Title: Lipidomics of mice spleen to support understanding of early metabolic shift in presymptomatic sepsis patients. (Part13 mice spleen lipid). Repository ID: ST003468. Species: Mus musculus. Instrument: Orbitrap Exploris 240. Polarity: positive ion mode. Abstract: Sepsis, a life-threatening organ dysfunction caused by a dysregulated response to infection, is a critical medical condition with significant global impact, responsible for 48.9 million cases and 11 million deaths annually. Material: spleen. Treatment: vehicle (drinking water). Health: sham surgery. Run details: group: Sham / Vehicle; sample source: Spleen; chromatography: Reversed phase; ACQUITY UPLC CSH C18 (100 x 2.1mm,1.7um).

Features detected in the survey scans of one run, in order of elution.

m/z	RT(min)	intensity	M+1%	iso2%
1101.215	14.11	2.7e5	-	-
685.204	14.11	2.3e5	-	-
1150.317	14.11	2.3e5	-	-
1207.300	14.12	2.7e6	111	79
1206.302	14.12	2.0e6	-	-
1191.314	14.12	1.2e6	101	64
1190.311	14.12	1.0e6	-	-
1262.356	14.12	7.9e5	104	-
758.606	14.12	7.3e5	30	-
608.598	14.12	5.6e5	42	-
1356.253	14.12	5.0e5	-	-
983.254	14.12	3.9e5	89	-
1250.224	14.12	3.8e5	-	-
856.680	14.12	3.6e5	62	-
982.252	14.12	3.6e5	-	-
1249.335	14.12	3.5e5	-	-
679.563	14.12	3.5e5	-	-
674.609	14.12	3.4e5	50	-
1010.252	14.12	2.5e5	86	-
239.149	14.12	2.2e5	-	-
1024.341	14.13	4.9e5	83	65
1052.373	14.13	3.9e5	80	64
630.581	14.13	3.7e5	-	-
1027.339	14.13	3.3e5	-	-
1038.345	14.13	2.7e5	81	-
1358.256	14.13	2.5e5	-	-
798.682	14.14	2.4e6	54	18
665.461	14.14	3.9e5	-	-
1233.370	14.14	3.4e5	78	-
1476.242	14.14	3.0e5	129	-
1294.287	14.14	2.8e5	-	-
918.696	14.14	2.2e5	-	-
820.664	14.15	1.8e6	51	-
1225.302	14.15	1.6e6	121	83
1206.231	14.15	1.3e6	-	-
770.259	14.15	5.0e5	-	-
1203.225	14.15	4.5e5	-	-
224.128	14.15	3.5e5	-	-
690.603	14.15	3.3e5	-	-
1142.171	14.15	3.1e5	-	-
1101.303	14.15	2.5e5	-	-
1224.302	14.16	1.3e6	-	-
701.409	14.16	5.7e5	-	-
1479.243	14.16	5.0e5	-	-
1202.226	14.16	3.4e5	-	-
854.700	14.16	3.1e5	55	-
844.679	14.18	1.6e6	52	-
1280.371	14.18	9.7e5	-	-
888.303	14.18	8.7e5	77	67
1281.367	14.19	1.5e6	-	-
1283.367	14.19	8.2e5	-	-
765.578	14.19	6.8e5	-	-
841.715	14.19	6.3e5	59	-
610.625	14.19	4.3e5	-	-
1285.362	14.19	3.8e5	-	-
432.280	14.19	3.0e5	-	-
1382.290	14.20	2.2e6	-	-
1140.732	14.20	2.0e6	85	46
1068.648	14.20	1.2e6	-	-
1067.644	14.20	1.0e6	-	-
299.062	14.20	8.3e5	-	-
285.010	14.20	6.0e5	-	-
974.752	14.20	5.5e5	-	-
1268.344	14.20	4.8e5	-	-
616.602	14.20	3.1e5	-	-
1294.164	14.21	2.6e6	113	-
1294.567	14.21	2.4e6	127	-
1335.392	14.21	2.2e6	-	-
1315.293	14.21	1.9e6	-	-
203.086	14.21	1.6e6	-	-
1296.526	14.21	1.6e6	-	-
1321.378	14.21	1.4e6	-	-
758.259	14.21	1.2e6	66	39
1296.103	14.21	1.0e6	-	-
634.614	14.21	9.6e5	62	-
1279.341	14.21	9.1e5	-	-
359.028	14.21	8.3e5	-	-
227.450	14.21	7.7e5	-	-
656.595	14.21	7.6e5	-	-
355.070	14.21	7.6e5	-	-
707.703	14.21	7.2e5	-	-
721.597	14.21	6.0e5	-	-
324.085	14.21	6.0e5	-	-
324.097	14.21	5.8e5	-	-
1229.303	14.21	5.6e5	-	-
1355.256	14.21	5.4e5	-	-
323.597	14.21	5.3e5	-	-
1364.439	14.21	5.0e5	102	-
323.847	14.21	4.7e5	-	-
324.346	14.21	4.7e5	-	-
1309.383	14.21	4.6e5	-	-
875.654	14.21	4.3e5	-	-
468.389	14.21	4.3e5	-	-
1445.375	14.21	4.0e5	117	-
424.363	14.21	3.9e5	-	-
323.586	14.21	3.9e5	-	-
611.629	14.21	3.2e5	-	-
625.237	14.21	3.2e5	-	-
1261.327	14.22	1.8e6	-	-
818.663	14.22	9.8e5	54	-
